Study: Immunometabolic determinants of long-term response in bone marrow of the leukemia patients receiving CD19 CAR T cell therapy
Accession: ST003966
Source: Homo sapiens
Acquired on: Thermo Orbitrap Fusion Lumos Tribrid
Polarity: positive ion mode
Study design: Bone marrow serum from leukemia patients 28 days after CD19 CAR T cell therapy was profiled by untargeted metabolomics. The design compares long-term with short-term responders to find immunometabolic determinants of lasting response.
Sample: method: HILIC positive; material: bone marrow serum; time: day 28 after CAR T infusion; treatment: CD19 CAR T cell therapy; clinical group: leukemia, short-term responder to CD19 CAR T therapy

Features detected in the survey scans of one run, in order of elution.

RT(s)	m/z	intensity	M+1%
411	532.844	1.8e6	14
411	434.868	1.5e6	11
411	140.936	1.1e6	-
411	318.879	1.0e6	-
411	178.287	8.2e5	-
411	83.223	4.8e5	-
411	83.224	3.7e5	-
411	334.916	3.4e5	-
411	312.845	3.3e5	-
411	288.889	2.0e5	-
411	122.925	1.8e5	-
412	630.822	1.1e6	-
412	362.905	7.8e5	-
412	273.136	4.9e5	-
412	220.902	4.0e5	-
412	506.801	3.2e5	-
412	514.832	2.1e5	-
412	512.874	1.1e6	-
412	610.851	4.7e5	-
412	470.806	3.4e5	-
413	277.105	3.0e5	-
413	330.788	2.3e5	-
413	192.906	1.9e5	-
414	437.206	2.0e5	-
414	314.898	2.0e5	-
414	254.059	5.8e5	-
414	294.930	5.7e5	-
414	132.021	4.6e5	-
414	224.069	4.2e5	-
414	373.235	2.8e5	-
414	316.095	2.7e5	-
414	233.993	2.4e5	-
414	430.091	2.3e5	-
415	344.137	9.9e5	-
415	365.067	9.1e5	-
415	403.022	8.5e5	-
415	186.113	7.8e5	-
415	329.209	4.6e5	17
415	440.978	4.0e5	-
415	300.946	3.5e5	-
415	309.101	1.9e5	-
415	120.966	1.9e5	-
415	125.107	5.2e5	-
415	104.107	3.8e5	-
415	94.065	3.5e5	-
415	196.108	2.8e5	-
415	139.052	2.5e5	-
415	276.017	2.5e5	-
415	237.988	2.1e5	-
416	160.037	1.8e6	9
416	251.137	3.1e5	-
416	323.947	1.8e5	-
416	225.970	8.9e5	7
416	160.901	4.6e5	-
416	202.969	2.1e5	-
416	139.915	2.0e5	-
418	301.119	1.9e5	-
418	133.032	1.2e6	-
418	102.037	9.0e5	-
418	124.087	5.5e5	-
418	209.996	4.7e5	-
418	89.035	4.3e5	-
418	104.053	3.0e5	-
419	194.855	4.3e5	-
419	146.081	3.5e5	-
419	399.250	3.5e5	-
419	265.177	2.4e5	-
419	74.096	1.3e6	5
419	83.060	9.9e5	-
419	102.091	9.1e5	-
419	118.122	4.9e5	-
419	139.123	3.1e5	-
419	100.087	2.5e5	-
419	84.081	2.2e5	-
420	195.053	8.1e5	8
420	150.077	8.1e5	7
420	319.115	1.8e5	-
421	199.001	1.6e6	6
421	179.079	6.6e5	-
421	247.166	5.1e5	-
421	167.089	2.0e5	-
421	140.002	1.3e6	6
421	344.137	1.2e6	14
421	125.107	8.8e5	10
421	181.028	8.1e5	-
421	365.067	7.2e5	-
421	286.129	5.5e5	-
421	387.049	4.4e5	-
421	88.076	4.4e5	-
421	403.022	4.1e5	-
421	349.093	3.9e5	-
421	271.075	2.8e5	-
421	327.111	2.6e5	-
421	125.082	2.4e5	-
421	126.091	2.4e5	-
421	309.100	2.0e5	-
421	313.085	2.0e5	-
422	265.162	1.3e6	-
422	124.087	6.8e5	8
422	467.177	6.1e5	22
422	116.082	5.4e5	-
422	532.251	4.2e5	-
422	99.055	5.1e5	-
422	104.992	4.2e5	-
422	74.060	2.1e5	-
422	187.144	2.0e5	-
423	230.125	2.9e5	-
423	116.081	7.9e5	-
423	213.090	4.1e5	-
423	132.102	3.7e5	-
423	157.974	3.4e5	-
423	276.017	3.1e5	-
423	221.956	2.2e5	-
423	377.166	1.9e5	-
424	478.206	6.9e5	26
424	217.104	5.3e5	-
424	148.097	4.3e5	-
424	130.159	3.4e5	-
424	178.881	2.0e5	-
425	198.052	1.1e6	-
425	99.055	5.2e5	-
425	492.142	3.7e5	-
425	104.107	3.4e5	-
425	291.253	2.5e5	-
425	218.149	2.4e5	-
425	180.978	1.9e5	-
425	167.031	8.0e5	-
425	448.195	3.5e5	-
425	223.107	2.0e5	-
426	205.120	1.7e6	-
426	182.078	1.0e6	23
426	145.049	5.6e5	-
426	183.005	4.0e5	-
426	205.982	3.6e5	-
426	205.134	2.9e5	-
426	203.723	2.1e5	-
426	236.184	1.5e6	-
426	195.123	1.2e6	12
426	200.997	8.1e5	-
426	207.292	2.3e5	-
426	308.279	2.0e5	-
426	308.107	1.9e5	-
426	320.063	1.8e5	-
427	151.096	6.0e5	-
427	221.042	5.7e5	-
427	178.287	2.3e5	-
427	106.086	1.7e6	-
427	122.081	8.7e5	-
428	116.082	6.7e5	-
428	139.988	2.9e5	-
428	96.922	2.7e5	-
428	228.086	2.0e5	-
428	96.055	2.0e5	-
428	96.044	1.9e5	-
429	125.107	8.7e5	-
429	241.154	6.2e5	-
429	537.878	3.4e5	-
429	225.207	4.8e5	13
429	194.117	3.2e5	-
429	97.076	2.8e5	-
429	149.096	2.1e5	-
430	122.081	1.1e6	6
430	91.050	5.6e5	-
430	190.008	5.1e5	-
430	86.060	2.9e5	-
430	554.904	2.6e5	-
430	533.254	1.9e5	-
430	174.124	8.1e5	10
430	252.019	4.2e5	-
430	169.060	3.1e5	-
430	339.068	2.7e5	-
430	158.012	2.2e5	-
430	210.993	2.2e5	-
431	140.002	1.4e6	-
431	81.134	1.1e6	-
431	483.171	1.1e6	16
431	112.087	4.7e5	-
431	162.907	4.1e5	-
431	278.138	3.8e5	17
431	228.019	2.9e5	-
432	130.086	7.7e5	-
432	74.024	6.3e5	-
432	95.060	3.1e5	-
432	192.061	2.2e5	-
432	294.133	2.1e5	-
432	190.107	1.8e5	-
432	266.138	1.8e5	-
432	125.130	2.1e6	-
432	279.038	5.9e5	-
432	242.077	5.5e5	-
432	186.112	5.1e5	-
432	200.023	3.5e5	-
432	295.096	3.2e5	-
432	275.089	2.4e5	-
432	244.073	2.2e5	-
432	215.139	1.8e5	-
433	196.023	1.0e6	-
433	162.076	3.8e5	-
433	98.035	3.5e5	-
433	83.068	2.8e5	-
